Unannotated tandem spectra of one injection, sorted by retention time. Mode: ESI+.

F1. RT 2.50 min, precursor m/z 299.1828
msms = [(57.071,0.01),(61.077,0.01),(71.086,0.01),(95.086,0.02),(97.102,0.01),(253.177,0.02),(258.279,0.01),(282.279,1.00),(283.282,0.05),(299.183,0.14)]

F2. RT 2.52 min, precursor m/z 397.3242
msms = [(57.071,0.02),(69.070,0.01),(74.073,0.02),(109.102,0.03),(114.092,0.02),(116.038,0.02),(119.049,0.02),(144.896,0.02),(155.135,0.02),(374.661,0.02),(379.314,1.00),(380.316,0.13),(384.428,0.02),(397.325,0.28)]

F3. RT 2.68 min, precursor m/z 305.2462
msms = [(57.071,0.09),(59.898,0.04),(71.086,0.08),(81.071,0.07),(95.086,0.14),(109.101,0.16),(118.861,0.05),(123.117,0.17),(135.116,0.06),(246.247,0.05),(287.239,0.13),(305.246,1.00)]

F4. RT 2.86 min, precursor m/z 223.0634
msms = [(53.492,0.19),(60.442,0.21),(61.690,0.19),(102.424,0.21),(223.064,1.00)]

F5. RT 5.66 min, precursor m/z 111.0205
msms = [(69.045,0.80),(75.895,0.34),(88.004,0.44),(93.045,0.39),(97.010,1.00),(104.870,0.38)]

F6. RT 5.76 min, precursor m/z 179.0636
msms = [(72.938,0.03),(83.930,0.03),(84.938,0.05),(96.938,0.08),(97.077,0.03),(102.948,0.06),(108.065,0.02),(113.963,0.06),(114.949,0.06),(118.943,0.06),(119.049,0.03),(119.951,0.04),(120.959,0.03),(121.076,0.03),(126.972,0.05),(128.951,0.06),(131.974,0.06),(132.959,0.16),(135.091,0.03),(136.088,0.04),(137.082,0.03),(137.107,0.03),(137.964,0.09),(138.092,0.04),(138.103,0.08),(140.951,0.06),(141.959,0.19),(142.967,0.06),(144.982,0.04),(146.962,0.05),(146.975,0.02),(155.975,1.00),(156.976,0.08),(161.108,0.03),(164.041,0.06),(179.064,0.94)]

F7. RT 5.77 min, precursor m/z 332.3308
msms = [(58.066,0.15),(78.045,0.05),(91.055,0.50),(114.123,0.05),(123.830,0.06),(126.052,0.05),(240.247,0.06),(240.268,0.27),(332.331,1.00)]

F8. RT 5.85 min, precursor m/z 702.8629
msms = [(90.977,0.50),(114.962,0.03),(128.900,0.03),(133.012,0.03),(158.964,0.56),(226.951,1.00),(347.402,0.03),(362.926,0.14),(503.536,0.03)]

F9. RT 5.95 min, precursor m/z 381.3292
msms = [(50.970,0.04),(81.952,0.05),(90.977,0.05),(119.077,0.05),(129.048,0.13),(145.043,0.21),(168.100,0.05),(193.917,0.05),(211.113,0.05),(381.329,1.00)]

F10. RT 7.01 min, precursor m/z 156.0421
msms = [(54.942,0.01),(55.935,0.02),(56.966,0.01),(72.938,0.70),(73.938,0.05),(74.097,0.11),(74.938,0.03),(88.975,0.01),(90.948,0.28),(91.949,0.02),(108.959,0.08),(113.964,1.00),(114.967,0.09),(115.964,0.13),(128.951,0.02),(130.063,0.06),(131.974,0.63),(132.959,0.03),(132.976,0.06),(133.975,0.06),(149.985,0.01),(156.042,0.69)]

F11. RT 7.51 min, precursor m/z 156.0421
msms = [(55.935,0.03),(72.938,0.83),(73.938,0.05),(74.097,0.15),(74.938,0.05),(85.874,0.02),(90.948,0.29),(92.949,0.02),(108.959,0.07),(113.964,1.00),(114.965,0.08),(115.964,0.14),(128.952,0.02),(130.063,0.11),(131.974,0.66),(132.959,0.02),(132.976,0.08),(133.974,0.03),(146.961,0.03),(150.968,0.03),(156.042,0.96)]

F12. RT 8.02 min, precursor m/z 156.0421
msms = [(72.938,0.68),(73.938,0.03),(74.097,0.14),(74.938,0.03),(90.948,0.31),(91.948,0.03),(108.959,0.10),(113.964,1.00),(114.966,0.07),(115.964,0.13),(117.121,0.02),(128.951,0.02),(130.063,0.08),(131.974,0.61),(132.976,0.08),(133.975,0.05),(134.013,0.02),(156.042,1.00)]

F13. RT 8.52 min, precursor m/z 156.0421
msms = [(55.935,0.02),(72.938,0.68),(73.938,0.03),(74.097,0.14),(74.938,0.03),(90.948,0.27),(92.949,0.02),(96.938,0.02),(108.958,0.09),(112.052,0.02),(113.964,0.83),(114.965,0.08),(115.964,0.12),(130.063,0.15),(131.974,0.55),(132.976,0.07),(133.974,0.05),(146.961,0.02),(149.985,0.03),(156.042,1.00)]

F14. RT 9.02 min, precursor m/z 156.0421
msms = [(55.935,0.02),(72.938,0.60),(73.938,0.04),(74.097,0.15),(74.938,0.06),(90.948,0.29),(92.948,0.02),(108.959,0.07),(113.964,0.92),(114.965,0.07),(115.964,0.10),(128.951,0.02),(130.063,0.11),(131.974,0.65),(132.975,0.02),(133.974,0.07),(156.042,1.00)]

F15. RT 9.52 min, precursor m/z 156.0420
msms = [(56.966,0.02),(68.038,0.02),(72.938,0.61),(73.938,0.04),(74.097,0.15),(74.938,0.05),(90.948,0.24),(92.948,0.02),(108.959,0.07),(113.964,0.89),(114.966,0.04),(115.964,0.14),(128.951,0.02),(130.063,0.09),(131.913,0.02),(131.974,0.55),(132.975,0.04),(133.975,0.06),(156.042,1.00)]

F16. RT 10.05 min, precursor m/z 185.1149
msms = [(58.066,0.08),(79.022,0.12),(84.960,0.71),(93.037,0.09),(102.971,0.15),(120.965,0.06),(120.981,0.08),(134.012,0.06),(137.985,0.07),(143.997,0.09),(162.007,0.22),(163.115,0.15),(185.115,1.00)]

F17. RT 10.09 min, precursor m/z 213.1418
msms = [(60.047,0.03),(75.891,0.04),(88.076,0.04),(96.864,0.04),(129.048,0.23),(131.028,0.11),(131.930,0.06),(145.043,0.41),(149.940,0.21),(179.100,0.09),(195.130,0.20),(197.111,0.07),(211.126,0.04),(213.142,1.00)]

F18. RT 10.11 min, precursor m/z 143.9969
msms = [(56.966,0.04),(62.930,0.05),(78.998,0.02),(79.018,0.17),(79.022,0.02),(84.960,0.58),(87.983,0.02),(88.024,0.15),(95.016,0.03),(97.008,0.12),(97.029,0.02),(102.970,0.18),(103.956,0.02),(116.002,0.03),(116.972,0.02),(117.071,0.03),(120.024,0.15),(120.965,0.04),(120.981,0.10),(121.966,0.35),(122.019,1.00),(134.012,0.03)]

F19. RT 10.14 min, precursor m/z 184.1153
msms = [(58.066,0.20),(59.074,0.11),(61.011,0.17),(62.990,0.05),(75.027,0.07),(77.006,0.14),(79.022,0.49),(81.001,0.06),(81.070,0.56),(84.960,0.20),(93.037,0.46),(95.016,1.00),(112.059,0.03),(113.027,0.08),(118.032,0.07),(118.041,0.04),(118.967,0.04),(123.080,0.07),(131.113,0.03),(135.912,0.03),(143.089,0.03),(143.998,0.03),(155.088,0.04),(161.099,0.91),(162.007,0.04),(162.101,0.04),(179.110,0.07),(184.114,0.08)]

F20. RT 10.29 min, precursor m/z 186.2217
msms = [(50.036,0.05),(186.221,1.00)]

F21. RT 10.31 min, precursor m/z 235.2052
msms = [(55.019,0.08),(164.196,0.03),(175.149,0.04),(177.928,0.04),(211.941,0.07),(235.205,1.00)]

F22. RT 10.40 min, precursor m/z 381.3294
msms = [(129.048,0.25),(133.029,0.05),(145.042,0.27),(300.113,0.07),(317.894,0.05),(379.221,0.06),(381.329,1.00)]

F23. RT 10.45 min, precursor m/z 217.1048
msms = [(56.049,0.05),(57.034,0.04),(64.029,0.05),(80.949,0.09),(95.050,0.11),(99.015,0.05),(105.071,0.05),(107.049,0.05),(135.080,0.06),(151.938,0.08),(153.937,0.09),(212.922,0.05),(217.104,1.00)]

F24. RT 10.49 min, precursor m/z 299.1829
msms = [(57.071,0.05),(71.086,0.06),(188.915,0.05),(253.177,0.05),(282.278,0.86),(299.183,1.00)]

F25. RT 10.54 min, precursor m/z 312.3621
msms = [(53.967,0.03),(60.082,0.08),(67.087,0.04),(77.034,0.04),(97.115,0.04),(129.850,0.05),(312.361,1.00)]

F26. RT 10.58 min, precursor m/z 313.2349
msms = [(57.071,0.06),(60.082,0.07),(85.101,0.07),(91.900,0.06),(100.069,0.05),(120.018,0.05),(241.067,0.06),(313.235,1.00)]

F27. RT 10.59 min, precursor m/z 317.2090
msms = [(62.982,0.32),(122.957,0.33),(168.988,0.35),(234.099,0.38),(260.257,0.39),(317.209,1.00)]

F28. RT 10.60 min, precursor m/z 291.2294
msms = [(57.071,0.05),(204.229,0.04),(244.938,0.04),(291.229,1.00)]

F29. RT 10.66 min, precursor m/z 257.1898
msms = [(51.964,0.02),(58.066,0.05),(60.081,0.03),(68.058,0.02),(148.064,0.02),(257.190,1.00)]

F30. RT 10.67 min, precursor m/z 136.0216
msms = [(65.060,0.02),(79.054,0.02),(91.898,0.02),(107.086,0.03),(109.076,0.03),(117.048,0.02),(136.022,1.00)]

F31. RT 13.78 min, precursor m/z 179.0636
msms = [(58.066,0.02),(68.943,0.03),(83.930,0.03),(84.938,0.05),(96.938,0.08),(102.949,0.10),(111.949,0.03),(114.948,0.09),(118.943,0.04),(119.049,0.05),(119.951,0.03),(120.959,0.04),(121.076,0.02),(124.088,0.02),(126.972,0.08),(129.959,0.02),(131.974,0.02),(132.959,0.16),(135.092,0.02),(136.087,0.02),(137.072,0.03),(137.107,0.04),(137.964,0.11),(138.092,0.04),(138.103,0.07),(140.951,0.05),(141.959,0.16),(142.967,0.08),(144.983,0.04),(146.962,0.02),(155.975,1.00),(156.975,0.08),(159.968,0.02),(161.108,0.03),(162.103,0.03),(179.064,0.29)]

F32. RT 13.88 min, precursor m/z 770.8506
msms = [(62.960,0.05),(70.074,0.05),(89.096,0.05),(90.977,0.44),(91.900,0.12),(158.964,0.60),(175.960,0.06),(208.852,0.06),(226.951,1.00),(362.926,0.13),(680.372,0.07)]

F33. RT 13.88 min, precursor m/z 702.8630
msms = [(54.897,0.04),(79.049,0.04),(90.977,0.41),(113.107,0.04),(145.094,0.04),(158.964,0.46),(226.951,1.00),(362.926,0.18),(430.912,0.05),(497.969,0.05),(569.231,0.06),(699.523,0.05)]

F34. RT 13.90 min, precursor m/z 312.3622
msms = [(54.028,0.02),(55.901,0.02),(60.081,0.05),(77.915,0.02),(80.951,0.03),(91.898,0.03),(118.095,0.02),(134.094,0.03),(148.086,0.04),(184.889,0.07),(230.140,0.10),(254.140,0.06),(271.166,0.05),(312.362,1.00)]

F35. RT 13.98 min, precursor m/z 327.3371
msms = [(55.015,0.04),(80.948,0.07),(116.964,0.05),(123.165,0.06),(310.310,1.00),(311.312,0.09)]

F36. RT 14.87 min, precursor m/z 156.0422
msms = [(56.014,0.01),(72.938,0.76),(73.938,0.05),(74.097,0.11),(74.938,0.04),(78.983,0.02),(90.948,0.28),(91.948,0.02),(92.948,0.02),(108.926,0.02),(108.959,0.09),(113.964,1.00),(114.966,0.08),(115.964,0.14),(130.063,0.10),(131.974,0.67),(132.959,0.03),(132.976,0.06),(133.975,0.06),(156.042,0.84)]

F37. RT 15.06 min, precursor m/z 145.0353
msms = [(84.960,0.12),(97.008,0.10),(102.971,0.04),(103.957,0.01),(104.009,0.02),(116.966,0.01),(120.981,0.02),(121.966,0.04),(122.019,1.00),(123.023,0.01),(145.035,0.04)]

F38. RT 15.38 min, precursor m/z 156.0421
msms = [(55.935,0.02),(72.938,0.60),(73.938,0.03),(74.097,0.13),(74.938,0.02),(90.948,0.28),(92.948,0.03),(108.958,0.07),(113.964,0.79),(114.966,0.07),(115.964,0.10),(128.951,0.02),(129.162,0.02),(130.063,0.13),(131.974,0.58),(132.959,0.03),(132.976,0.06),(133.975,0.06),(156.042,1.00)]

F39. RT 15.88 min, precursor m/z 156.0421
msms = [(72.938,0.50),(73.938,0.04),(74.097,0.15),(74.938,0.02),(90.948,0.23),(91.949,0.02),(108.959,0.06),(109.077,0.02),(113.964,0.83),(114.966,0.07),(115.964,0.09),(130.063,0.10),(131.974,0.46),(132.977,0.06),(133.974,0.04),(142.967,0.02),(156.042,1.00)]

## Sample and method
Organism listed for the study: Rattus norvegicus
Acquired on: Q Exactive
Sample: method: wash method
Study: ONR Primary - Stool and Plasma
MassIVE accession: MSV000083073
